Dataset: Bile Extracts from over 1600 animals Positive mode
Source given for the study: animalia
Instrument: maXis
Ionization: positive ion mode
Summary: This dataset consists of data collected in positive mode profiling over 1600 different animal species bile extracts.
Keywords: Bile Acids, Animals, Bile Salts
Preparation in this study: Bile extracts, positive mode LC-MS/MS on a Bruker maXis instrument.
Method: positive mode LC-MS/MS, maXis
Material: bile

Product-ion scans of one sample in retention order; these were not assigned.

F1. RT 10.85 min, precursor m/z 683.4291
226.952=3
227.125=1
262.101=1
271.158=2
300.146=1
544.277=1
597.340=2
611.318=1
616.475=1
616.565=1
617.557=2
619.523=3
680.566=1
681.217=1
681.435=2
683.431=100

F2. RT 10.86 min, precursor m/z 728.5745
660.419=3
660.587=100
661.589=47
662.592=11
663.600=2
682.557=2
685.436=3

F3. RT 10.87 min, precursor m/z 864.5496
158.963=100
159.973=3
226.949=94
227.956=10
660.406=2
660.444=4
660.588=45
661.591=17
662.573=6
727.468=4
860.550=3

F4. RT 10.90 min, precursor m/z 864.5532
158.964=100
226.896=3
226.951=98
344.252=2
660.290=2
660.491=6
660.585=39
661.467=3
661.535=8
661.586=21
662.597=9
663.603=3
727.466=2
860.557=3
861.530=3

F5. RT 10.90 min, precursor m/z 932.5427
158.964=32
226.951=100
227.952=4
294.936=13
660.588=12
661.588=4
662.600=3

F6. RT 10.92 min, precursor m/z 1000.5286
158.965=28
226.952=100
227.959=2
294.941=10
362.924=4
660.592=13
661.610=2

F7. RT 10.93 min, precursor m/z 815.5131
172.984=5
175.032=9
184.049=9
226.950=6
301.148=6
606.546=7
660.598=31
661.595=23
663.611=8
687.604=5
815.524=100

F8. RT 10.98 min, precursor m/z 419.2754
127.038=5
141.087=4
146.983=5
214.084=2
221.051=12
292.133=3
321.101=5
322.148=3
419.275=100

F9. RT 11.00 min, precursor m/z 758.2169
149.049=18
167.052=46
225.038=27
239.095=78
299.061=100
300.059=35
355.037=20
355.061=32
356.066=20
359.027=66
360.023=23
415.033=28
503.101=18
686.590=25
687.560=22
687.607=43
688.619=28
692.621=32

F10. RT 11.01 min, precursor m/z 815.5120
134.994=7
158.964=7
163.011=6
175.035=6
177.016=7
226.938=7
264.262=6
270.968=20
294.939=6
339.016=5
660.574=21
661.583=15
679.584=6
680.564=6
683.296=5
683.409=10
811.660=6
815.516=100

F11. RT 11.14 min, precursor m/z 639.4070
134.989=1
137.045=1
158.959=2
160.954=1
162.049=2
165.008=1
183.093=1
200.951=2
226.949=4
252.261=3
264.267=9
282.275=2
283.264=2
300.297=1
435.096=1
553.249=1
637.362=2
639.404=100

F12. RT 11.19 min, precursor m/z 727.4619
174.998=3
226.939=5
344.266=3
386.984=4
657.614=3
659.569=3
660.393=3
660.591=100
661.595=46
662.600=14
663.616=3
685.290=3
685.435=15
686.293=3
686.437=10
687.442=5
725.486=3
727.452=98

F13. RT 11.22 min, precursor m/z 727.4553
158.964=3
226.941=3
272.927=3
312.027=3
426.331=4
474.920=2
660.430=3
660.587=72
661.428=3
661.590=32
662.592=9
682.568=4
683.548=4
685.283=3
685.440=14
686.425=8
687.460=5
727.459=100

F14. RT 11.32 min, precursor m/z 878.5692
158.937=12
158.962=100
200.952=8
226.949=86
270.982=5
660.569=4
674.531=8
674.606=28
675.601=21
676.623=8
714.514=3
810.666=3
811.529=3

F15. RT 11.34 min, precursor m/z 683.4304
133.974=1
204.066=2
226.954=2
229.109=1
264.269=2
282.265=2
436.161=1
465.120=2
681.412=2
683.428=100

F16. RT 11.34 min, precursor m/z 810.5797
671.619=2
674.470=4
674.603=100
675.608=48
676.602=11

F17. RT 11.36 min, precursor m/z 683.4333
300.274=2
331.173=1
435.209=1
463.251=1
598.326=1
613.017=1
681.472=1
683.436=100

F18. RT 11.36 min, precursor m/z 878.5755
158.965=100
226.895=3
226.951=68
270.954=2
660.595=3
671.633=3
674.497=4
674.601=37
675.603=18
676.609=7
708.636=2

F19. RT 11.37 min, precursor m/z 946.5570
158.964=32
226.951=100
227.956=5
294.940=13
674.485=2
674.606=13
675.550=2
675.625=7
676.609=3

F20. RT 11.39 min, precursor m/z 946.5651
158.964=25
226.951=100
227.947=3
228.950=3
294.937=7
674.616=15
675.605=5

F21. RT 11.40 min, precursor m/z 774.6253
226.946=6
454.363=4
706.424=3
706.515=7
706.633=100
707.499=3
707.546=8
707.641=36
708.593=6
708.645=14
709.615=3
728.613=3
729.623=3
771.367=4
771.486=54
772.355=3
772.389=6
772.490=48

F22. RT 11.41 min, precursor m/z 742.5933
670.591=3
671.604=6
672.620=3
674.603=100
675.606=46
676.525=2
676.609=14
696.595=3

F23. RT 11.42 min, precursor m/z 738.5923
670.414=2
670.610=45
671.610=28
672.610=6
674.459=4
674.607=100
675.611=6
696.586=4

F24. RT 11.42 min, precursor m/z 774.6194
138.042=4
226.951=8
227.955=6
245.098=3
368.948=3
706.466=6
706.540=18
706.630=100
707.645=52
708.639=11
710.604=4
728.546=6
728.620=4
771.349=5
771.489=71
772.419=10
772.477=38

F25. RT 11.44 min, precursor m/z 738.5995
226.954=2
670.607=69
671.612=39
672.570=4
672.618=4
674.604=100
675.548=2
675.611=8
696.582=3

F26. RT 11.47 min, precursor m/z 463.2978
142.028=2
158.932=2
171.059=3
188.057=2
200.103=2
215.096=2
218.077=2
337.159=4
338.173=3
461.282=2
463.303=100

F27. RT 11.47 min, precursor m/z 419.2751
146.989=2
155.060=2
170.963=3
221.057=10
293.138=6
321.127=5
419.275=100

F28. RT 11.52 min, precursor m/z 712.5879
226.958=2
644.405=3
644.492=8
644.598=100
645.589=32
646.603=11
647.558=2

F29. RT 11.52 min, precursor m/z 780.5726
158.969=2
163.001=2
226.946=2
239.082=2
644.401=2
644.469=4
644.522=17
644.597=100
645.438=2
645.600=33
646.468=4
646.596=11

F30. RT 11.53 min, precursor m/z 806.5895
158.967=4
226.956=3
486.267=5
670.609=59
671.497=3
671.619=28
672.614=8
673.638=2
674.388=6
674.608=100
675.514=3
675.602=18
741.344=2

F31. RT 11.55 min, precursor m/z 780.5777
644.382=3
644.430=2
644.600=100
645.602=41
646.521=3
646.610=14
647.531=3
647.613=4
648.554=2
708.630=3
777.495=2

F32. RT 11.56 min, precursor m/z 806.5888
148.005=4
158.959=4
161.022=3
226.956=3
486.273=4
531.307=3
611.923=2
670.434=4
670.486=3
670.614=67
671.621=22
672.611=4
674.454=4
674.610=100
675.492=3
675.611=13

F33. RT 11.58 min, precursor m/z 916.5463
158.963=15
226.887=3
226.951=100
227.952=2
281.002=3
294.939=8
430.907=3
644.597=12
645.569=4
674.593=2
850.653=4

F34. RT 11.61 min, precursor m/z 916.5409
158.963=42
176.965=7
226.895=7
226.948=100
257.014=4
279.182=3
294.899=6
294.935=6
409.145=3
644.593=15
646.564=4
676.590=4
850.643=6

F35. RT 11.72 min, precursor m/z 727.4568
97.102=3
133.086=3
184.985=3
226.946=5
320.039=3
358.955=2
459.101=3
658.610=3
660.494=3
660.593=28
661.543=4
661.587=6
662.595=4
685.389=10
685.438=19
686.433=12
687.454=2
727.458=100

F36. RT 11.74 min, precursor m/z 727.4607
158.962=3
199.001=3
216.919=3
226.936=4
226.954=5
317.995=3
383.254=3
660.530=5
660.594=14
661.589=10
662.583=3
662.619=3
685.444=15
686.406=6
686.449=9
687.447=6
725.453=3
727.460=100

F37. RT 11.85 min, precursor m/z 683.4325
127.833=2
134.996=2
158.962=2
199.089=2
226.941=2
228.963=2
264.987=2
270.949=2
277.073=2
309.086=2
544.265=3
546.266=2
615.593=2
652.951=2
683.429=100

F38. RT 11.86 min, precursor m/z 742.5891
123.116=6
135.004=13
200.950=27
204.985=7
226.913=8
226.952=24
265.958=7
270.982=21
336.889=7
587.564=5
672.625=9
674.445=7
674.478=10
674.609=100
675.486=9
675.606=49
676.615=16
696.581=8

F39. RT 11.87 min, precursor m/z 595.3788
111.044=2
158.952=2
171.058=1
226.953=2
227.121=1
252.976=2
255.059=1
255.999=2
271.152=2
309.319=1
323.154=1
375.009=1
509.263=1
593.356=2
595.379=100

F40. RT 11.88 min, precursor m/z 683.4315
158.958=3
207.039=2
208.956=2
211.038=2
226.953=7
227.963=2
262.085=2
286.025=2
343.900=2
544.274=2
620.995=2
681.372=2
683.432=100

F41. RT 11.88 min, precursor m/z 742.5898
135.006=11
158.967=6
200.954=10
218.981=5
226.955=11
268.940=7
270.979=11
671.621=5
672.592=7
674.499=7
674.602=100
675.503=7
675.608=50
676.594=12
676.633=13
696.599=7
739.422=5

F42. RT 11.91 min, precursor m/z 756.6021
158.960=2
200.954=3
226.952=5
282.970=2
454.366=3
688.412=3
688.502=12
688.621=100
689.627=44
690.495=3
690.565=5
690.624=11
691.630=2
710.612=5
711.606=3

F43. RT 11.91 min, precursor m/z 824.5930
135.002=3
158.966=3
172.038=2
216.914=3
226.952=5
256.964=2
269.988=2
270.955=2
270.993=2
353.897=2
688.430=3
688.493=4
688.621=100
689.467=3
689.500=4
689.622=38
690.631=17
691.633=5

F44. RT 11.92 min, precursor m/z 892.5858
135.005=3
158.927=4
158.962=96
159.963=7
200.949=4
226.953=100
280.996=5
373.211=3
447.900=4
688.501=5
688.556=8
688.610=21
689.635=12
690.562=4
690.629=4
711.513=3
736.810=4
890.597=5

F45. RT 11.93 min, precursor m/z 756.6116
158.964=3
226.945=3
688.424=3
688.619=100
689.466=3
689.625=55
690.627=14
691.642=3
710.598=3

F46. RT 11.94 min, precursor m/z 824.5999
688.468=5
688.620=100
689.627=37
690.566=4
690.630=15
691.643=3

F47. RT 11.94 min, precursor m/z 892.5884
158.886=3
158.963=100
159.060=3
159.964=2
226.952=82
227.954=5
270.000=3
344.927=2
430.905=2
688.573=11
688.627=34
689.547=3
689.631=16
690.608=7

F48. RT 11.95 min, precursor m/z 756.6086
688.489=5
688.621=100
689.628=44
690.625=14
691.636=3

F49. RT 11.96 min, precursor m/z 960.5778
158.966=29
226.952=100
227.954=6
228.959=2
294.941=17
688.546=2
688.620=10
689.588=5
689.637=3

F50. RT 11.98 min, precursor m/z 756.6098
688.621=100
689.623=49
690.638=16
691.635=2
710.610=3

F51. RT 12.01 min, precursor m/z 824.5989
688.623=100
689.488=2
689.628=38
690.626=13
691.622=2

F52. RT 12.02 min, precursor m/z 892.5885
158.964=97
226.893=3
226.950=100
227.949=6
685.423=2
688.470=3
688.620=35
689.561=6
689.634=18
690.621=4
691.627=3

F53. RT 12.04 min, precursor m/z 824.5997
688.411=2
688.471=5
688.623=100
689.450=3
689.628=45
690.636=18
691.645=4

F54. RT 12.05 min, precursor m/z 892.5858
158.929=7
158.963=88
159.948=2
159.967=3
225.071=2
226.951=100
227.928=2
227.953=4
658.600=2
688.473=4
688.622=40
689.431=2
689.628=18
690.633=6

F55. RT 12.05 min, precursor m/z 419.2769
127.037=5
146.981=13
153.013=3
221.055=6
293.137=13
321.145=10
419.276=100

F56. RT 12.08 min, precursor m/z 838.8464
176.064=6
226.952=100
239.087=6
294.927=20
357.062=8
362.918=46
430.912=68
431.207=6
431.912=8
498.895=19
499.912=7
566.902=8
567.892=8
688.620=23
689.613=12
771.478=20
836.631=6
837.202=42

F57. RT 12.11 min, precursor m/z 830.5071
158.965=16
200.956=9
216.921=15
226.953=41
299.047=8
352.888=7
355.070=9
362.924=14
416.013=9
526.256=100
527.256=22
528.248=8
689.618=7
690.632=21
691.639=17
827.681=17
828.683=19
830.504=78

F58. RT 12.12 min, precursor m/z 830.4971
158.966=20
200.957=16
216.922=19
226.950=48
239.088=8
270.948=8
270.974=7
286.909=6
352.889=14
354.898=9
355.064=7
526.260=100
527.263=29
528.257=10
690.637=10
691.652=7
828.677=7
830.491=81

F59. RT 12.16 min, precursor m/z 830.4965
135.004=7
158.961=9
200.951=10
216.896=6
216.922=15
218.921=6
226.952=47
294.926=9
352.896=10
354.900=6
362.913=9
526.140=6
526.259=100
527.254=21
544.273=8
690.634=5
827.679=5
830.500=81

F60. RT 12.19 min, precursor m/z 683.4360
107.967=5
158.962=5
200.952=9
226.928=7
226.948=11
243.942=5
266.261=4
543.264=6
544.193=11
544.263=79
545.048=5
545.274=40
546.247=12
546.278=11
547.239=8
683.437=100

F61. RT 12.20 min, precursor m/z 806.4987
146.986=5
148.003=10
158.964=10
200.954=4
226.952=26
294.941=3
362.926=6
430.906=6
486.205=3
486.259=16
487.265=6
526.135=6
526.256=98
527.260=27
528.254=9
544.262=3
804.492=4
806.495=100

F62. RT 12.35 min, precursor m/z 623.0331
287.938=8
289.939=8
291.939=8
331.951=16
351.959=10
393.972=21
395.965=10
413.974=18
415.974=16
455.990=27
458.002=10
476.000=24
477.988=40
539.920=10
540.009=100
541.008=12
558.015=35
623.030=87

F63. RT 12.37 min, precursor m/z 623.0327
289.939=7
331.953=14
333.950=5
351.960=9
393.973=20
411.972=5
413.978=18
415.968=12
455.984=14
475.995=23
477.992=34
494.016=5
495.996=5
539.924=10
540.005=73
541.006=10
558.013=35
623.034=100

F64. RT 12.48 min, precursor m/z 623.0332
269.934=5
287.949=6
289.940=9
331.953=10
351.958=8
393.970=19
395.971=6
413.976=13
415.969=17
416.953=5
455.987=24
457.985=5
475.995=23
477.988=39
540.007=100
541.006=8
558.015=35
623.034=96

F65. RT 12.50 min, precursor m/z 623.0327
247.931=6
289.942=9
291.938=6
329.951=5
331.950=12
351.958=8
393.971=24
413.977=17
415.972=15
455.987=25
457.986=8
475.995=22
477.988=41
478.993=6
540.007=100
541.007=11
558.017=36
623.033=98

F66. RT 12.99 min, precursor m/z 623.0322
287.949=4
289.945=5
331.956=12
351.959=8
373.964=5
393.968=19
413.976=13
415.971=15
416.953=4
455.989=19
457.985=7
475.994=22
477.989=40
478.987=5
540.007=100
541.007=13
558.014=33
623.033=91

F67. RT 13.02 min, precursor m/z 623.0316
289.944=8
290.929=5
331.953=12
351.956=9
353.953=6
393.971=21
413.975=14
415.971=12
455.985=18
457.986=6
475.995=24
477.987=38
478.987=7
540.005=100
541.007=10
558.016=34
559.017=5
623.032=98

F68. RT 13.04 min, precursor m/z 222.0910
104.995=5
105.034=60
106.032=5
107.053=4
108.051=4
119.048=3
137.961=4
140.946=4
149.021=21
170.913=3
177.065=4
177.140=3
178.079=17
179.088=5
196.077=6
204.080=13
219.866=3
222.089=100

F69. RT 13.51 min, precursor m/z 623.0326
289.942=7
331.953=10
351.959=9
353.954=4
373.961=4
393.971=20
395.966=4
413.977=15
415.973=17
455.987=18
457.978=8
475.993=18
477.989=33
540.006=100
541.011=10
558.018=31
559.013=4
623.032=99

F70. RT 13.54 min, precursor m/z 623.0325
274.932=5
287.949=6
289.945=7
290.928=5
331.954=13
351.960=9
393.972=23
413.978=17
415.970=16
455.987=22
457.982=8
475.993=20
477.988=39
478.984=5
540.006=97
541.007=13
558.016=34
623.033=100

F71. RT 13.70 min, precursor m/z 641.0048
223.050=27
475.884=28
601.951=30
602.019=100
602.994=28

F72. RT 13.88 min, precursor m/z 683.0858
131.004=5
477.996=5
478.980=5
540.004=11
621.903=11
621.936=16
622.026=100
622.987=5
623.036=9
624.028=8

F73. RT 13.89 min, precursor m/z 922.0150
175.039=5
301.128=5
922.009=100

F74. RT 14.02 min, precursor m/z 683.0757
232.063=4
289.947=5
433.986=5
539.985=8
540.026=6
621.934=15
622.027=100
623.031=22
